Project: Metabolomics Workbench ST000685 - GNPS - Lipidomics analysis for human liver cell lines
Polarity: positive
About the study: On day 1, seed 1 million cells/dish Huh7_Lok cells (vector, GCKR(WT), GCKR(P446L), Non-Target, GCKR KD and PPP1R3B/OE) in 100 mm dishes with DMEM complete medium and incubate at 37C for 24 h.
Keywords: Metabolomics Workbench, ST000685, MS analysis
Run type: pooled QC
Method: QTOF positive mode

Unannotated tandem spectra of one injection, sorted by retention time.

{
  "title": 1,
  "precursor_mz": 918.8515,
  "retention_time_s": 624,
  "ms2": [[264.268, 4.1], [612.885, 6.6], [613.892, 83.7], [614.622, 4.5], [614.895, 100.0], [615.898, 7.0], [918.863, 35.2]]
}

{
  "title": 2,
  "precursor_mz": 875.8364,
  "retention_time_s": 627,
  "ms2": [[263.236, 5.6], [313.274, 4.0], [552.507, 4.1], [573.487, 4.5], [574.491, 8.2], [575.503, 62.7], [576.507, 89.6], [577.518, 61.4], [578.521, 87.0], [579.533, 3.9], [580.538, 6.5], [601.519, 64.0], [602.522, 100.0], [603.534, 7.3], [604.537, 15.6], [840.751, 5.0], [858.763, 27.9], [872.968, 3.9]]
}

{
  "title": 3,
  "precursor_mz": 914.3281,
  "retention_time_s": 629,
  "ms2": [[589.519, 6.0], [591.534, 6.3], [592.537, 11.4], [593.541, 9.2], [601.519, 28.1], [609.866, 25.7], [610.872, 31.2], [611.878, 25.8], [612.883, 13.1], [615.535, 34.7], [617.550, 30.4], [627.532, 10.0], [632.635, 9.0], [634.649, 16.6], [896.878, 18.0], [897.789, 15.3], [905.758, 32.7], [914.328, 100.0]]
}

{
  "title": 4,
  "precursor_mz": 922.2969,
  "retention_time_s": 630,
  "ms2": [[575.504, 1.7], [577.517, 3.2], [601.518, 2.0], [623.503, 2.0], [625.517, 1.6], [649.518, 2.0], [905.758, 1.7], [919.783, 1.3], [922.303, 100.0]]
}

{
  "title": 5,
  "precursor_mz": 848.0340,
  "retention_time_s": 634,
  "ms2": [[547.476, 12.8], [548.476, 40.6], [549.459, 6.4], [549.489, 69.0], [550.490, 25.9], [551.499, 53.8], [573.482, 4.0], [573.498, 4.9], [574.491, 31.3], [575.506, 100.0], [576.501, 9.0], [577.517, 35.3], [601.514, 5.0], [602.515, 4.2], [602.529, 22.1], [603.532, 22.7], [755.736, 7.5], [829.721, 31.3]]
}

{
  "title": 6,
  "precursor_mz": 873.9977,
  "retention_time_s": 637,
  "ms2": [[264.268, 9.3], [266.271, 9.6], [573.490, 14.7], [574.493, 26.7], [575.503, 73.0], [576.505, 100.0], [577.517, 52.7], [578.523, 14.8], [591.539, 11.4], [599.503, 42.8], [600.509, 49.1], [601.520, 42.7], [602.529, 12.1], [603.534, 11.2], [617.640, 19.6], [838.750, 15.7], [855.741, 68.5], [856.755, 19.0]]
}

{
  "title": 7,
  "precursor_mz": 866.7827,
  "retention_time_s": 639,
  "ms2": [[552.508, 4.4], [553.511, 4.4], [563.506, 5.6], [564.507, 15.7], [565.516, 42.6], [566.524, 81.4], [567.527, 86.1], [577.520, 19.4], [578.524, 69.4], [579.528, 77.6], [580.541, 5.3], [581.541, 6.1], [591.536, 19.9], [592.540, 82.6], [593.543, 100.0], [606.555, 10.0], [607.559, 13.8], [849.786, 4.1]]
}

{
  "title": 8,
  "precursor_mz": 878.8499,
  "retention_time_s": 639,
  "ms2": [[265.252, 2.3], [575.505, 5.3], [576.508, 18.2], [577.516, 45.0], [578.524, 89.8], [579.527, 100.0], [580.538, 17.9], [581.542, 17.2], [603.536, 15.9], [604.540, 60.1], [605.544, 75.0], [606.554, 2.4], [607.559, 3.7], [861.784, 5.3], [875.976, 2.2]]
}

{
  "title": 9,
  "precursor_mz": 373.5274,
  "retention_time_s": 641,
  "ms2": [[136.117, 40.1], [137.126, 32.5], [147.112, 29.0], [148.119, 41.0], [149.123, 51.2], [162.134, 28.9], [163.140, 55.6], [164.146, 48.4], [177.151, 27.8], [190.166, 34.7], [246.218, 33.6], [248.243, 31.8], [260.243, 24.4], [262.254, 24.5], [263.261, 36.8], [268.997, 60.8], [357.071, 100.0], [358.078, 28.6]]
}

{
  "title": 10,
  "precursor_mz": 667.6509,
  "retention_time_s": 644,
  "ms2": [[147.116, 3.1], [161.132, 3.0], [243.210, 2.1], [369.352, 70.4], [370.356, 100.0]]
}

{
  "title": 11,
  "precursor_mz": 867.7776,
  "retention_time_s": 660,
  "ms2": [[579.535, 46.6], [580.539, 100.0]]
}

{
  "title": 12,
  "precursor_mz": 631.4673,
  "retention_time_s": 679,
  "ms2": [[165.091, 0.7], [195.098, 1.6], [263.125, 6.2], [369.349, 1.0], [563.444, 10.5], [629.449, 1.5], [631.470, 100.0]]
}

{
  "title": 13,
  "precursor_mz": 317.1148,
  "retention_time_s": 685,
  "ms2": [[88.111, 6.5], [102.129, 5.4], [174.010, 9.9], [214.885, 1.6], [256.963, 22.0], [258.961, 5.2], [317.117, 100.0]]
}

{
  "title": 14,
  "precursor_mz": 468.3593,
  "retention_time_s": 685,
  "ms2": [[188.043, 6.0], [189.055, 4.9], [202.056, 19.3], [244.102, 2.5], [257.115, 9.6], [425.340, 11.5], [451.361, 5.1], [468.357, 100.0]]
}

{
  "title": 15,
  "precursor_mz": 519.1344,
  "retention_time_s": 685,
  "ms2": [[73.047, 3.6], [147.065, 11.5], [149.044, 8.5], [221.085, 4.7], [223.061, 3.1], [239.098, 4.3], [265.020, 11.2], [281.051, 100.0], [299.061, 26.5], [324.986, 6.3], [326.965, 25.0], [341.015, 12.8], [344.980, 3.9], [415.037, 32.2], [437.195, 5.8], [441.266, 4.4], [503.111, 44.9], [519.138, 58.5]]
}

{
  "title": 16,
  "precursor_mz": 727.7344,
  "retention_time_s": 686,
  "ms2": [[71.089, 1.2], [355.065, 7.8], [359.221, 9.5], [725.214, 5.0], [727.734, 100.0]]
}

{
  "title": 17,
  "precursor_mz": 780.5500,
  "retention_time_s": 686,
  "ms2": [[146.978, 1.5], [184.072, 2.0], [221.040, 0.7], [509.456, 2.2], [521.457, 1.9], [523.469, 1.5], [575.506, 3.6], [597.486, 8.3], [597.532, 0.8], [721.485, 15.9], [744.454, 2.2], [745.622, 4.4], [763.632, 0.9], [780.552, 100.0]]
}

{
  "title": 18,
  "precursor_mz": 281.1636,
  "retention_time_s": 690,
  "ms2": [[121.027, 3.8], [122.031, 2.9], [123.034, 3.4], [149.022, 57.7], [150.026, 81.3], [151.028, 100.0], [205.084, 2.6], [206.088, 5.3], [207.090, 13.9], [221.083, 5.3], [265.019, 2.9], [281.165, 12.1]]
}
